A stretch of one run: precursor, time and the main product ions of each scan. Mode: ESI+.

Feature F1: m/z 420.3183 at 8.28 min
57.0725(1.3)
93.0693(1.4)
104.1080(1.4)
107.0497(4.6)
135.1130(1.2)
136.9286(1.2)
149.0689(1.2)
159.1097(1.3)
162.9474(19.5)
180.9547(5.6)
184.0736(1.3)
222.0188(3.0)
222.0309(2.0)
250.2529(5.5)
264.2717(9.5)
274.2516(1.6)
275.0117(1.6)
276.1680(2.2)
297.0090(1.4)
313.0076(2.6)
325.0413(3.5)
325.0495(4.0)
325.2933(1.8)
385.3354(3.3)
403.1456(2.7)
411.3095(23.7)
411.3379(2.7)
420.3219(100.0)

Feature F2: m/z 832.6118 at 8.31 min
184.0742(5.5)
185.0753(0.5)
363.3607(0.7)
385.2741(15.6)
448.3535(8.3)
508.2790(0.7)
640.6060(1.1)
649.5195(3.5)
670.6688(1.2)
691.6047(4.7)
764.5930(1.5)
773.5070(2.7)
774.6345(3.3)
814.5975(0.7)
814.6945(1.2)
825.6931(0.5)
827.6871(0.6)
828.6978(0.9)
832.6122(100.0)

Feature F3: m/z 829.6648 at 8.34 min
184.0731(86.3)
185.0751(17.0)
186.0770(5.8)
195.0367(3.7)
264.2666(7.0)
265.2737(5.1)
619.6219(4.8)
630.6168(5.5)
631.6219(28.8)
633.6337(3.5)
640.6022(6.9)
648.6286(2.9)
649.6331(33.2)
652.5956(5.3)
667.6390(4.3)
764.5927(13.5)
770.4797(5.5)
776.5967(13.8)
809.6495(5.0)
811.6873(100.0)
823.6703(55.9)
824.6735(5.0)

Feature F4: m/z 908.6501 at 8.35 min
184.0729(2.0)
640.6070(3.6)
743.5635(2.4)
764.5950(13.7)
791.6100(1.5)
810.6674(1.1)
813.3691(1.7)
823.6686(55.6)
846.6455(1.7)
848.5483(1.4)
850.6718(28.0)
873.4106(1.3)
873.7020(2.4)
908.6464(100.0)

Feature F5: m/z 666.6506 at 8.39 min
59.0625(7.9)
215.1799(0.5)
236.2361(0.7)
262.2519(1.4)
263.2576(1.6)
264.2612(0.9)
282.2777(1.1)
300.2880(1.6)
311.2966(6.0)
318.2979(0.7)
337.2720(2.9)
339.2802(1.0)
369.3484(11.2)
465.3978(0.8)
505.4241(0.8)
507.4345(1.0)
590.5874(2.1)
606.9760(0.9)
618.6243(0.6)
630.6142(4.1)
631.5590(6.7)
631.5829(3.1)
648.6253(17.2)
649.5560(3.2)
664.5439(0.8)
666.6465(100.0)

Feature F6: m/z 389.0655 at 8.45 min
116.9678(26.1)
134.9793(4.2)
195.0362(100.0)
371.0540(17.5)
389.0669(6.6)

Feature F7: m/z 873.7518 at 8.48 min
184.0735(15.7)
815.7009(100.0)
873.7496(13.5)

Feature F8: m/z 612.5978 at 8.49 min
264.2683(40.8)
265.2592(2.7)
311.2898(2.5)
313.2741(42.7)
339.2903(42.9)
357.0764(2.7)
457.0055(4.1)
487.0602(3.2)
575.6873(2.3)
577.4224(2.3)
577.5203(100.0)
595.5352(16.4)
595.5780(2.3)

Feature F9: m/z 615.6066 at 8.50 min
313.2752(16.6)
314.2789(16.4)
341.3063(16.2)
342.3099(19.5)
578.6803(2.8)
579.5356(6.2)
580.5369(100.0)
598.5483(5.5)

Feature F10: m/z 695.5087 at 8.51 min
295.1976(8.1)
313.2065(3.3)
323.2285(12.6)
341.2356(3.7)
351.2205(1.5)
369.2315(2.7)
379.2561(1.3)
397.2645(2.5)
575.4683(1.1)
579.4908(2.1)
580.5377(48.4)
635.4927(33.6)
695.5130(100.0)

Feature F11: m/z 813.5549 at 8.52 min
184.0738(100.0)
217.0185(54.2)
264.2681(2.9)
619.5278(82.1)
633.6368(7.7)
795.6857(20.0)
813.5516(26.6)

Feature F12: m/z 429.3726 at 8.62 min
59.0636(2.0)
81.0695(0.7)
116.9683(3.3)
134.9761(1.6)
149.0936(2.8)
163.1121(4.3)
165.0924(22.1)
167.1817(1.0)
175.1119(1.1)
177.0917(2.8)
187.1091(2.1)
191.1051(3.3)
195.0362(4.2)
205.1234(3.1)
219.1423(2.5)
233.1550(1.4)
235.0790(1.2)
268.9454(4.2)
275.2029(0.8)
329.0129(1.7)
341.0203(3.0)
359.0259(0.7)
371.0551(15.5)
383.3339(2.6)
401.3382(1.0)
411.3590(3.5)
412.3920(2.1)
429.3723(100.0)

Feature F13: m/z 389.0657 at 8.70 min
116.9682(24.6)
134.9789(3.8)
195.0368(100.0)
371.0560(18.5)
389.0677(5.7)

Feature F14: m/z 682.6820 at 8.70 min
59.0627(31.7)
60.0671(1.5)
247.2444(0.9)
264.2648(2.3)
265.2680(2.8)
369.3502(1.1)
553.3336(4.1)
606.6241(3.9)
609.3906(11.0)
619.6378(10.2)
624.6277(8.7)
637.6239(8.0)
647.5704(5.1)
664.6639(3.7)
665.4514(6.7)
682.6819(100.0)

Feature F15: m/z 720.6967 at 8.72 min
59.0625(10.2)
184.0741(2.1)
296.2917(0.7)
369.3578(1.7)
579.5314(16.6)
635.5477(1.7)
644.6455(0.9)
662.6497(1.1)
685.5888(0.8)
718.2946(0.8)
718.3796(0.6)
720.6965(100.0)

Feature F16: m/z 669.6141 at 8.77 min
59.0622(49.9)
265.2454(5.8)
282.2787(3.9)
283.2870(3.5)
300.2980(2.7)
301.2911(2.7)
301.3082(2.7)
318.2981(2.7)
340.2857(4.7)
369.3431(5.9)
370.3313(3.0)
370.3625(3.9)
410.3454(3.1)
633.6265(7.7)
633.6579(9.0)
634.5737(12.9)
634.6039(6.5)
651.6463(100.0)

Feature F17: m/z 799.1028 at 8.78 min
184.0745(2.1)
217.0181(56.7)
393.0343(4.3)
411.0461(100.0)
587.0614(4.9)
605.0729(31.8)
781.0911(3.5)
799.1061(20.7)

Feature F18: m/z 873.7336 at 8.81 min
59.0630(12.1)
116.9684(2.0)
184.0733(15.4)
195.0361(51.7)
237.0867(5.7)
238.0832(3.9)
253.0916(5.7)
254.0886(2.7)
576.5132(2.8)
600.5029(1.6)
711.7081(4.9)
770.5971(7.2)
813.0886(1.9)
814.5864(1.9)
815.6300(5.2)
815.7050(73.4)
837.6600(4.2)
838.6924(1.9)
852.6857(1.9)
870.8851(2.0)
870.9330(1.5)
873.7332(100.0)

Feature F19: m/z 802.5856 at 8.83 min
124.9999(2.7)
184.0728(86.2)
185.0753(7.0)
247.0605(2.2)
267.2706(10.8)
341.3058(49.2)
359.3162(68.3)
425.8970(2.8)
427.2527(100.0)
483.3859(20.9)
599.5154(2.4)
661.6600(2.4)
767.5492(4.9)
785.5480(5.6)
785.5795(5.9)
802.5773(18.2)

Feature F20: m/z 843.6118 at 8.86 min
59.0631(3.2)
184.0729(12.1)
185.0760(0.9)
195.0384(1.2)
217.0170(29.2)
218.0214(7.6)
219.0240(1.6)
647.5574(4.5)
648.5566(13.7)
649.5646(41.8)
649.6358(0.9)
663.5121(1.3)
664.5313(0.9)
723.5404(6.0)
724.5465(1.8)
783.5816(1.4)
785.5826(5.5)
785.6105(2.9)
785.6645(1.7)
825.7131(1.2)
825.7526(1.1)
843.6025(100.0)

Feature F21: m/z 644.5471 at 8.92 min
341.3052(10.8)
342.3091(21.0)
343.3120(13.9)
607.5660(5.9)
608.5683(9.9)
609.5695(100.0)
627.5831(4.3)

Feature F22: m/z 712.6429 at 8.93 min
59.0598(0.7)
88.0771(26.6)
320.1862(1.6)
369.3507(0.6)
411.3328(4.2)
439.3371(0.6)
465.3896(1.9)
467.3860(0.6)
551.4990(2.8)
676.6829(3.1)
694.6790(19.6)
710.3460(5.5)
712.6385(100.0)

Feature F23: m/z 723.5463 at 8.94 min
323.2255(25.8)
341.2385(6.0)
379.2521(2.5)
397.2619(2.2)
603.5030(1.3)
607.4924(1.2)
621.5186(1.1)
663.5177(37.3)
681.5364(1.5)
705.5156(0.9)
706.4966(4.7)
723.5436(100.0)

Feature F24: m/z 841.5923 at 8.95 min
184.0736(4.2)
217.0182(59.3)
647.5570(100.0)
841.5833(75.4)

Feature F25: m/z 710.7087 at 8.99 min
59.0626(10.1)
60.0657(1.1)
265.2718(0.6)
409.3294(0.6)
410.3336(1.8)
411.3439(2.5)
412.3507(3.0)
413.3553(2.2)
435.3500(0.6)
436.3496(1.9)
437.3565(2.1)
438.3650(1.6)
439.3697(2.0)
440.3808(0.6)
463.3741(0.6)
464.3858(1.4)
465.3871(1.9)
466.3972(1.0)
467.3997(0.8)
548.4758(3.4)
549.4783(8.3)
576.5028(1.2)
577.5131(3.4)
605.5445(1.2)
633.6406(0.9)
634.6382(2.9)
652.6580(0.9)
710.7018(100.0)

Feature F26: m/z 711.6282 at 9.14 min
59.0622(47.5)
60.0601(3.5)
264.2673(17.3)
278.2769(5.6)
327.2306(2.0)
382.4043(8.8)
412.3492(6.8)
440.3906(17.6)
494.4258(2.5)
522.4552(5.1)
550.4842(23.1)
634.5938(11.3)
666.6818(5.8)
693.5492(5.9)
711.6255(100.0)

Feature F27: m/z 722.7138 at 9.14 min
59.0625(11.8)
201.1558(0.7)
263.2398(0.8)
264.2681(0.6)
369.3512(1.7)
423.3494(0.8)
425.3668(5.8)
437.3582(1.7)
439.3788(1.3)
449.3611(1.3)
451.3723(1.9)
463.3787(5.5)
465.3900(1.6)
479.4196(0.8)
561.4859(12.0)
589.5146(0.6)
603.5382(0.8)
607.5555(1.5)
646.6326(0.6)
646.6519(1.7)
646.6758(1.2)
664.6514(1.6)
687.6631(0.8)
704.6932(2.7)
705.5020(1.4)
705.6177(0.6)
722.7117(100.0)

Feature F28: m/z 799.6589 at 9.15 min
59.0625(2.7)
184.0736(15.3)
217.0165(12.9)
218.0220(0.9)
339.2832(0.7)
411.0479(19.5)
412.0462(1.6)
412.0624(1.7)
466.3991(0.6)
466.4102(1.3)
501.3856(1.2)
587.0666(1.1)
598.4891(1.4)
605.0699(3.1)
605.0964(2.2)
606.0624(3.2)
606.0800(3.6)
737.4109(1.0)
764.6623(3.7)
765.5923(0.7)
781.7037(0.7)
782.6451(1.9)
799.6614(100.0)

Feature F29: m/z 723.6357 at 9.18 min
59.0625(42.4)
60.0673(3.5)
323.2311(16.7)
341.2337(3.1)
369.3496(6.1)
379.2515(2.9)
424.3579(3.1)
426.3807(4.2)
440.3706(3.2)
463.3671(3.3)
464.3850(2.9)
465.3857(3.3)
465.4135(4.4)
466.3973(7.8)
492.4144(3.0)
522.4573(6.2)
561.4802(8.0)
562.4639(5.6)
562.4980(19.7)
608.5559(12.2)
647.6484(6.4)
647.6823(6.9)
663.4971(3.5)
663.5244(22.3)
665.6636(3.9)
705.6927(9.4)
706.5054(20.1)
723.6336(100.0)

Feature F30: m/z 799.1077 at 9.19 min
217.0179(55.8)
393.0340(2.9)
411.0473(100.0)
587.0642(4.2)
605.0770(31.5)
780.7206(4.3)
799.1035(19.0)

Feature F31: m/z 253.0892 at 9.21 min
59.0628(46.6)
88.9381(2.7)
116.9684(65.9)
134.9778(5.8)
152.9903(2.3)
195.0364(100.0)
253.0894(11.4)

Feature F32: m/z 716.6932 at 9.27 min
59.0630(46.2)
716.6930(100.0)

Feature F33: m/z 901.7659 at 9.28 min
59.0622(4.2)
184.0727(1.7)
195.0366(3.3)
237.0811(4.2)
588.5077(2.1)
588.5231(2.1)
599.5092(3.5)
600.5203(2.4)
601.5190(1.7)
602.4769(2.8)
602.5169(2.0)
603.4945(3.6)
604.5058(3.9)
604.5392(4.8)
606.5225(2.6)
616.5044(2.6)
620.4904(1.3)
627.4859(2.7)
640.6206(2.7)
797.5297(1.5)
841.5307(3.6)
841.5933(2.0)
842.5934(1.5)
842.6487(2.0)
843.7307(2.1)
866.7420(4.7)
884.7551(6.3)
901.7612(100.0)

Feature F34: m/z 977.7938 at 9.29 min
59.0629(2.3)
259.0683(2.6)
680.6246(1.2)
741.6020(10.2)
782.5941(1.0)
783.5715(10.7)
785.6094(1.0)
895.7380(1.0)
912.4813(1.8)
942.7351(1.1)
974.6385(1.1)
977.7904(100.0)

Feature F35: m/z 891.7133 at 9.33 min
261.2206(3.4)
573.4860(10.1)
574.4875(19.4)
575.5043(4.9)
576.5075(9.6)
577.5197(5.2)
578.5190(10.4)
590.4833(3.4)
591.4930(5.1)
592.4988(8.2)
593.5063(3.9)
594.5122(3.7)
599.5031(4.5)
600.5030(11.7)
601.5191(12.5)
602.5203(29.7)
603.5259(3.6)
604.5330(4.7)
838.7347(5.3)
856.7427(100.0)
874.7526(7.3)
891.7048(43.8)

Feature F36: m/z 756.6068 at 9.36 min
184.0733(5.1)
337.2422(13.6)
338.2339(0.6)
355.2549(4.1)
360.3602(0.8)
397.2891(0.8)
411.3514(0.8)
416.3025(0.6)
575.5060(0.7)
687.5685(0.8)
696.5829(27.1)
697.5968(0.8)
714.5955(0.8)
721.6027(0.5)
739.5276(0.6)
741.5939(1.1)
754.1705(0.8)
756.6063(100.0)

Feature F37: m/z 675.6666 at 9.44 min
360.3527(16.4)
640.6288(100.0)
658.6396(2.0)
675.6653(8.1)

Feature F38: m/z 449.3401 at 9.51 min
59.0620(100.0)
195.0338(15.2)
197.0384(6.8)
255.0902(5.2)
255.1308(12.9)
419.3159(10.0)
431.0173(3.4)

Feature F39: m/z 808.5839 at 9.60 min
59.0634(1.4)
184.0735(6.4)
495.4384(0.7)
521.4567(1.4)
523.4689(0.6)
535.3324(0.9)
549.4856(2.4)
551.4971(1.3)
577.5179(13.0)
603.5247(0.6)
605.5640(0.8)
625.4942(0.6)
625.5200(3.1)
721.4722(0.6)
749.5037(3.7)
749.5305(0.7)
757.5621(0.5)
773.6033(0.8)
775.5756(0.9)
775.5914(0.8)
791.6417(1.0)
791.6886(1.0)
808.5815(100.0)

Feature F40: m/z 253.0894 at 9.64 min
59.0631(43.8)
88.9376(2.8)
114.9518(2.1)
116.9683(68.8)
134.9787(5.7)
152.9902(2.7)
195.0373(100.0)
253.0917(9.6)

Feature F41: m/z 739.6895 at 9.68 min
59.0625(7.3)
439.3812(21.8)
440.3806(30.2)
465.3929(25.7)
466.3958(36.9)
467.4019(2.7)
494.4293(2.4)
524.4680(3.1)
552.5068(6.1)
577.5189(21.2)
578.5208(100.0)

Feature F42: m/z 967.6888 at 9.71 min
195.0363(11.9)
201.1640(6.4)
267.2126(4.6)
311.2363(4.7)
337.2741(17.3)
338.2776(8.5)
621.4872(63.7)
622.4911(98.7)
645.4872(4.2)
646.4864(7.1)
647.5045(48.7)
648.5069(100.0)
669.4894(9.0)
670.4906(22.0)
921.6987(5.4)
950.7319(40.2)
964.6594(3.9)

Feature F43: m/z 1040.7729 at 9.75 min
116.1071(0.7)
184.0728(1.6)
195.0378(0.8)
293.2249(0.7)
385.2824(1.0)
429.3794(0.9)
430.3641(0.6)
695.5046(19.9)
816.7043(0.7)
845.6320(0.7)
845.6558(2.3)
845.6849(0.9)
846.6644(19.0)
872.6861(1.0)
897.6964(6.6)
897.7393(1.4)
898.6750(0.7)
972.7128(0.9)
987.7423(2.8)
996.6493(1.7)
1005.7651(1.4)
1023.7357(1.0)
1023.7952(1.9)
1037.4825(0.8)
1040.7798(100.0)

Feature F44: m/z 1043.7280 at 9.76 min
116.9667(3.9)
195.0354(64.5)
696.5029(1.6)
697.5223(1.7)
698.5197(3.8)
849.6868(10.7)
897.7076(1.8)
1043.7355(100.0)

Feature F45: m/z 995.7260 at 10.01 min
195.0364(18.3)
293.2271(2.7)
311.2391(2.9)
339.2899(3.6)
647.5043(4.2)
648.5067(7.0)
649.5183(54.4)
650.5237(100.0)
695.4988(4.8)
696.5048(11.3)
698.5190(2.2)
978.7604(15.7)

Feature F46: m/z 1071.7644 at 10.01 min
116.9687(5.2)
195.0365(100.0)
877.7100(17.9)
1071.7507(96.1)

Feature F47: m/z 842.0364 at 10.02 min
184.0734(34.4)
285.2415(12.2)
313.2762(17.5)
521.4600(10.3)
523.4544(28.8)
523.4734(63.1)
543.4471(37.7)
544.5432(12.6)
545.4543(14.7)
547.4666(30.9)
549.5021(12.7)
552.4950(10.6)
569.4684(30.0)
571.4708(31.9)
573.4849(12.9)
575.5040(100.0)
576.5129(10.8)
577.5211(90.1)
597.5103(14.7)
599.5063(14.7)
603.5187(16.2)
603.5435(20.6)
648.6042(11.5)
776.5513(25.1)
784.6190(10.1)
824.7311(25.8)
825.6708(12.1)
825.6992(32.3)

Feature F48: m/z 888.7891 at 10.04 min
573.4862(2.2)
575.5022(9.3)
577.5193(100.0)
589.4819(2.1)
601.5208(4.8)
615.4975(4.0)
871.7335(21.9)

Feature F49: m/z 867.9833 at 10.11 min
522.4553(17.2)
523.4651(46.5)
533.4631(22.8)
535.4755(16.8)
547.4720(21.7)
549.4886(24.2)
550.5029(16.3)
551.4969(25.9)
554.5137(24.6)
561.4979(36.5)
563.7983(38.9)
564.8036(29.0)
565.7976(22.1)
565.8156(15.9)
568.5499(17.3)
571.4645(19.4)
573.4891(29.2)
574.4983(18.8)
575.5013(27.9)
578.5281(90.7)
579.5308(85.2)
580.5253(100.0)
596.5969(19.1)
597.4860(37.6)
603.5229(33.5)
611.8848(32.3)
612.8883(17.2)
850.7183(21.2)

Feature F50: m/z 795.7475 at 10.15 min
494.4273(3.2)
495.4411(42.1)
496.4449(68.4)
521.4568(44.2)
522.4610(83.2)
523.4732(21.3)
524.4758(40.9)
549.4894(42.4)
550.4924(100.0)
551.5040(3.7)
552.5051(10.4)
577.5209(15.6)
578.5233(46.0)
778.7026(2.9)

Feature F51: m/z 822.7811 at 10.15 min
521.4564(29.1)
522.4597(83.7)
523.4644(91.5)
524.4747(49.7)
525.4780(48.6)
547.4711(21.5)
548.4753(72.4)
549.4800(93.1)
550.4904(53.0)
551.4944(59.6)
575.5023(20.1)
576.5071(72.6)
577.5100(100.0)
578.5222(14.6)
579.5243(19.6)
603.5338(3.1)
604.5372(14.5)
605.5406(23.1)
805.7175(11.2)
820.1076(4.9)

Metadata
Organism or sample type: Homo sapiens
Sample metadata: method: positive mode QTOF; clinical group: bipolar disorder (type I); material: fasted plasma
Study: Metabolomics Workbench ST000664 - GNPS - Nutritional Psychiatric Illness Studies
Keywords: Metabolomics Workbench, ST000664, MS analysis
